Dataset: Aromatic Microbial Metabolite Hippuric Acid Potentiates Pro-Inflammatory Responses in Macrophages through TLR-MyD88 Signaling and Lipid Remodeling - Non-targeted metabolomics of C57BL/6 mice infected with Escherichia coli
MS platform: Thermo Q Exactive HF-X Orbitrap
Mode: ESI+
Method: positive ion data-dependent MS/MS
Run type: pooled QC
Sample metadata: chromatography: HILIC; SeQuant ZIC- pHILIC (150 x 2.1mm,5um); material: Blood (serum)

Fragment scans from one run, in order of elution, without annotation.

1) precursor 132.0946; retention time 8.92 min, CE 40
strong [over 10%]: 90.055 | weak [up to 10%]: 87.055; 114.066; 115.050

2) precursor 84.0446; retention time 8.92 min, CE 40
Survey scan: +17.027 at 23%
strong [over 10%]: 84.045; 56.050

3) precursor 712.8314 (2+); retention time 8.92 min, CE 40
strong [over 10%]: 129.102; 175.108; 120.081; 118.087; 505.226; 920.432; 712.834; 289.151; 102.055; 203.103; 115.051; 1136.514; 231.097; 140.071; 660.283; 703.828; 169.061; 1194.550; 618.310; 226.119; 807.351; 704.329; 625.780; 1007.460; 187.072; 921.442; 418.193; 271.141

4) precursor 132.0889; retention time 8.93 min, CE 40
strong [over 10%]: 90.055 | weak [up to 10%]: 87.055; 114.066; 111.890

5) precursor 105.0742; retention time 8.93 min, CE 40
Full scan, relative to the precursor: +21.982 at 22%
strong [over 10%]: 95.049; 79.054; 53.039; 103.055

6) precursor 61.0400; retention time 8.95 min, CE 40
strong [over 10%]: 61.040 | weak [up to 10%]: 57.286; 58.696

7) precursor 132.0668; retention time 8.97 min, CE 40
strong [over 10%]: 90.055 | weak [up to 10%]: 87.056; 68.882

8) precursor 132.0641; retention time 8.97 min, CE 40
strong [over 10%]: 90.055 | weak [up to 10%]: 87.056; 114.067

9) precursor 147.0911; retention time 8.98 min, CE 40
strong [over 10%]: 84.045; 130.050; 66.421; 112.341; 96.626; 75.858

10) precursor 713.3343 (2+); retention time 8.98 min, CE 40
strong [over 10%]: 129.103; 175.108; 118.087; 120.081; 505.227; 289.151; 203.103; 920.442; 921.439; 102.055; 115.051; 713.338; 140.071; 231.096; 169.061; 1137.511; 232.130; 1136.516; 271.141; 807.356; 226.119; 660.286; 1194.549; 1195.559; 618.312; 217.083; 418.194; 181.061

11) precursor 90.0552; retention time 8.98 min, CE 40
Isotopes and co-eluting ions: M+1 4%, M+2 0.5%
strong [over 10%]: 72.082

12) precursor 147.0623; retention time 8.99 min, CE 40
strong [over 10%]: 84.045; 130.050; 62.295; 74.354

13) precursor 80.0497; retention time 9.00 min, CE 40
strong [over 10%]: 80.050 | weak [up to 10%]: 53.039; 70.007

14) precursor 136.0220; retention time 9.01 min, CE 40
strong [over 10%]: 136.022 | weak [up to 10%]: 109.011

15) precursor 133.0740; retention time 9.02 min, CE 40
strong [over 10%]: 91.059; 90.055 | weak [up to 10%]: 99.996

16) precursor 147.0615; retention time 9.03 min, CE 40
strong [over 10%]: 84.045; 130.050; 51.857; 140.255; 80.018

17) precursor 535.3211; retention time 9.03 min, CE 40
strong [over 10%]: 299.062; 182.048; 106.021; 189.694; 58.627; 78.765; 58.381; 62.511

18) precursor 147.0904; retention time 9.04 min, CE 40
strong [over 10%]: 84.045; 130.050; 141.644; 97.190

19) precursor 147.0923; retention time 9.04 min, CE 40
strong [over 10%]: 84.045; 130.050; 59.670; 50.105

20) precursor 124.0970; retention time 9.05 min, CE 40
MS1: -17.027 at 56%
strong [over 10%]: 96.044; 112.040; 51.028; 107.103; 90.106

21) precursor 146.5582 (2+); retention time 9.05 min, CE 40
strong [over 10%]: 84.045; 130.050 | weak [up to 10%]: 101.071; 102.055

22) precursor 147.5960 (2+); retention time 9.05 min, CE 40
strong [over 10%]: 84.045; 130.050; 85.048; 131.053; 101.071 | weak [up to 10%]: 121.745; 103.129; 249.316; 89.698; 184.025

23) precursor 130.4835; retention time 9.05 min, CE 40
strong [over 10%]: 84.045 | weak [up to 10%]: 85.048; 85.029; 102.055

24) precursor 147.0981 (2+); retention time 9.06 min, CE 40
strong [over 10%]: 84.045; 130.050; 228.159; 73.036; 263.938; 112.940; 128.497; 54.731; 61.515

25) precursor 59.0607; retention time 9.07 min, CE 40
strong [over 10%]: 59.061

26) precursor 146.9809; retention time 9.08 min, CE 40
strong [over 10%]: 84.045; 130.050; 141.151; 128.863

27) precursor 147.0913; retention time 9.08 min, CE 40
strong [over 10%]: 84.045; 130.050; 101.018

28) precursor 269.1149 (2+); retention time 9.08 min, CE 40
strong [over 10%]: 84.045; 85.029; 130.050; 408.180; 171.066; 196.081; 237.599; 76.040; 260.603; 230.139 | weak [up to 10%]: 305.150; 269.117; 116.017; 130.086; 144.013; 144.102; 210.087; 264.129; 84.081; 60.081; 109.102; 211.081; 207.970; 69.034; 114.104; 374.098; 63.844; 51.445

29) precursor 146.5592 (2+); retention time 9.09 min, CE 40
strong [over 10%]: 84.045; 130.050 | weak [up to 10%]: 101.071; 102.055

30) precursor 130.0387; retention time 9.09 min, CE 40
strong [over 10%]: 84.045 | weak [up to 10%]: 85.029; 102.055; 56.050

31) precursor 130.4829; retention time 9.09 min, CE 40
strong [over 10%]: 84.045 | weak [up to 10%]: 85.048; 56.050; 85.029

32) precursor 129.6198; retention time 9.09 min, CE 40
strong [over 10%]: 84.045 | weak [up to 10%]: 85.029; 102.056; 56.050

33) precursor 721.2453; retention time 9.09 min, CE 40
strong [over 10%]: 575.034; 428.967; 304.203; 93.103; 98.922; 56.069; 325.342; 468.825

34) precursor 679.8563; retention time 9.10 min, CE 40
strong [over 10%]: 70.065; 213.954; 65.942; 209.131; 66.971

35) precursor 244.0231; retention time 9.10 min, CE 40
strong [over 10%]: 159.007; 116.001; 116.985; 177.017; 221.007; 132.991 | weak [up to 10%]: 74.962; 92.972; 141.091; 159.990; 98.974; 202.997; 131.086; 117.980; 216.139; 91.055; 134.011; 175.001; 131.996; 244.023; 102.980

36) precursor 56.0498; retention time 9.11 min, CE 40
strong [over 10%]: 56.050 | weak [up to 10%]: 50.985

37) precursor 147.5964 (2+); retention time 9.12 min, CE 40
strong [over 10%]: 84.045; 130.050; 131.053; 85.048 | weak [up to 10%]: 208.388; 61.133; 53.176; 75.053; 150.700

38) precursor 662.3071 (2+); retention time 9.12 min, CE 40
strong [over 10%]: 129.102; 118.086; 120.081; 175.108; 505.224; 801.381; 289.152; 102.055; 115.051; 541.225; 217.083; 819.393; 662.315; 618.311; 706.302; 232.130; 189.087; 765.380; 688.289; 271.141; 226.122; 169.060 | weak [up to 10%]: 181.061; 559.234; 172.072; 1234.183; 243.148; 274.103

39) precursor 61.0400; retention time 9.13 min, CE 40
strong [over 10%]: 61.040 | weak [up to 10%]: 59.639

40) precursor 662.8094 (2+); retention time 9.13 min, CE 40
strong [over 10%]: 129.103; 118.087; 175.108; 120.081; 505.226; 102.055; 289.151; 801.379; 115.051; 217.082; 662.807; 819.392; 1036.468; 232.129; 169.061; 157.098; 226.118; 506.229; 495.264; 418.195; 1150.522; 446.305 | weak [up to 10%]: 1149.487; 327.078; 198.087; 707.297; 921.544; 802.396

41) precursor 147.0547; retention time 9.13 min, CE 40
strong [over 10%]: 84.045; 130.050; 109.488; 50.831; 51.602; 51.589

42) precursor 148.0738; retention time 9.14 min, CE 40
strong [over 10%]: 84.044; 85.048; 131.053; 102.055

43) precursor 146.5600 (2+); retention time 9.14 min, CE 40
strong [over 10%]: 84.045; 130.050 | weak [up to 10%]: 101.071; 102.055

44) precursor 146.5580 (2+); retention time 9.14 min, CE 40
strong [over 10%]: 84.045; 130.050 | weak [up to 10%]: 101.071; 102.055

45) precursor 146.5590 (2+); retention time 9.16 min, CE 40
strong [over 10%]: 84.045; 130.050 | weak [up to 10%]: 101.071; 102.055

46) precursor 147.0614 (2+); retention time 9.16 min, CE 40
strong [over 10%]: 84.045; 130.050; 193.865; 261.042; 60.825; 86.192

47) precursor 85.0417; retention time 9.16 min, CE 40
strong [over 10%]: 57.053; 56.050; 57.047

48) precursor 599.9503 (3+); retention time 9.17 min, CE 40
strong [over 10%]: 661.328; 445.254; 129.103; 189.088; 217.083; 171.077; 662.332; 790.881; 175.119; 876.355; 574.299; 791.386; 129.066; 230.022; 446.255; 388.233; 1024.430; 921.466; 1023.438; 573.156; 140.073; 290.866; 141.066; 144.066; 244.126; 173.201; 135.481

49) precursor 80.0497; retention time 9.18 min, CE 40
strong [over 10%]: 80.050 | weak [up to 10%]: 53.039

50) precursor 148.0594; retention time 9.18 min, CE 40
strong [over 10%]: 84.045; 85.048; 131.054; 110.638; 92.485

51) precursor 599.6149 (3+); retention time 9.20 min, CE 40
strong [over 10%]: 661.328; 445.254; 217.082; 129.103; 189.087; 791.388; 175.119; 171.077; 790.875; 574.294; 1023.427; 129.066; 662.328; 388.229; 158.092; 126.055; 169.061; 226.119; 1024.422; 446.256; 199.072; 593.947; 876.356; 300.119 | weak [up to 10%]: 127.050; 791.878; 1136.529; 209.094
